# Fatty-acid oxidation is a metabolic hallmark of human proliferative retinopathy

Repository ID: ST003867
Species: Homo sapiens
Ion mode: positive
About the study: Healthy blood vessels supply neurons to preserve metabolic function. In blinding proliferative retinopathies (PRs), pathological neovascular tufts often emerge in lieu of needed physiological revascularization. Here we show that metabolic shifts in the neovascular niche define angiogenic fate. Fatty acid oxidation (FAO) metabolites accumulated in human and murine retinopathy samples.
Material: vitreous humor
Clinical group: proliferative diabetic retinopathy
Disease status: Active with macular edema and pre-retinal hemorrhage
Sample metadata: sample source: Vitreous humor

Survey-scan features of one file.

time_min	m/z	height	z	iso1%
6.51	249.970	7.4e4	-	-
6.51	681.494	7.3e4	1	30
6.51	305.084	6.3e4	-	-
6.52	138.091	3.1e5	1	7
6.52	77.038	5.8e4	-	-
6.53	181.988	1.6e5	-	-
6.53	140.962	1.4e5	-	-
6.53	476.306	1.0e5	1	26
6.53	144.138	9.9e4	-	-
6.54	100.112	5.9e5	-	-
6.54	184.985	4.3e5	-	-
6.54	110.020	2.9e5	-	-
6.54	217.014	2.9e5	-	-
6.54	186.981	2.0e5	-	-
6.54	98.512	1.8e5	-	-
6.54	143.959	1.3e5	-	-
6.54	83.085	8.9e4	-	-
6.54	186.149	7.9e4	-	-
6.54	145.954	6.2e4	-	-
6.55	360.150	3.8e5	1	12
6.55	156.138	2.2e5	-	-
6.55	325.113	1.8e5	-	-
6.55	219.013	1.4e5	-	-
6.55	142.962	6.1e4	-	-
6.55	111.020	5.8e4	-	-
6.56	257.176	1.0e5	-	-
6.56	332.331	5.9e4	-	-
6.57	137.045	2.9e5	-	-
6.57	152.022	2.2e5	-	-
6.57	667.478	1.7e5	2	96
6.57	358.310	1.3e5	-	-
6.57	130.086	8.3e4	-	-
6.57	72.044	6.6e4	-	-
6.57	86.071	9.2e5	-	-
6.57	172.956	1.4e5	-	-
6.57	113.060	1.2e5	-	-
6.57	124.039	6.8e4	-	-
6.58	146.154	2.6e5	-	-
6.58	177.075	2.1e5	-	-
6.58	228.122	1.9e5	-	-
6.58	766.573	1.2e5	1	50
6.58	183.986	9.5e4	-	-
6.58	250.104	8.5e4	-	-
6.58	307.019	8.4e4	-	-
6.59	116.107	1.6e5	-	-
6.59	146.060	1.3e5	-	-
6.59	445.120	1.1e5	-	-
6.59	427.389	1.0e5	-	-
6.60	154.990	2.2e5	-	-
6.60	97.969	2.0e5	-	-
6.60	159.092	1.9e5	-	-
6.60	139.963	1.6e5	-	-
6.60	102.074	1.1e5	-	-
6.60	364.121	1.1e5	-	-
6.60	328.915	6.8e4	-	-
6.60	142.991	6.1e4	-	-
6.61	249.061	4.6e5	1	10
6.61	357.347	1.9e5	-	-
6.61	794.605	1.6e5	1	43
6.61	111.092	9.1e4	-	-
6.61	130.065	7.5e4	-	-
6.61	113.477	6.4e4	-	-
6.62	449.371	9.0e4	-	-
6.63	782.569	9.2e5	1	45
6.63	136.112	1.5e5	-	-
6.63	227.079	1.1e5	-	-
6.63	147.091	5.8e4	-	-
6.64	299.889	6.5e4	-	-
6.65	138.995	5.4e5	-	-
6.65	159.969	3.8e5	-	-
6.65	113.964	3.1e5	-	-
6.65	267.112	2.7e5	1	11
6.65	139.988	2.3e5	-	-
6.65	180.990	2.1e5	-	-
6.65	140.996	1.3e5	-	-
6.65	224.012	1.0e5	-	-
6.65	103.956	9.9e4	-	-
6.65	768.590	9.6e4	1	48
6.65	121.966	7.7e4	-	-
6.65	289.094	7.3e4	-	-
6.65	183.986	7.1e4	-	-
6.65	287.889	6.0e4	-	-
6.66	114.091	7.4e5	-	-
6.66	784.585	3.8e5	1	45
6.66	138.128	6.2e4	-	-
6.67	786.601	6.7e5	1	49
6.67	276.101	9.4e4	-	-
6.68	214.084	9.3e4	-	-
6.68	142.962	8.4e4	-	-
6.68	689.492	7.3e4	2	74
6.69	788.617	3.4e5	1	51
6.69	155.154	2.4e5	-	-
6.70	80.948	2.7e5	-	-
6.70	421.340	2.1e5	1	23
6.70	399.358	1.9e5	1	17
6.70	192.065	7.1e4	-	-
6.70	82.945	7.0e4	-	-
6.71	364.121	2.1e5	1	12
6.71	209.092	1.7e5	-	-
6.71	130.050	1.4e5	-	-
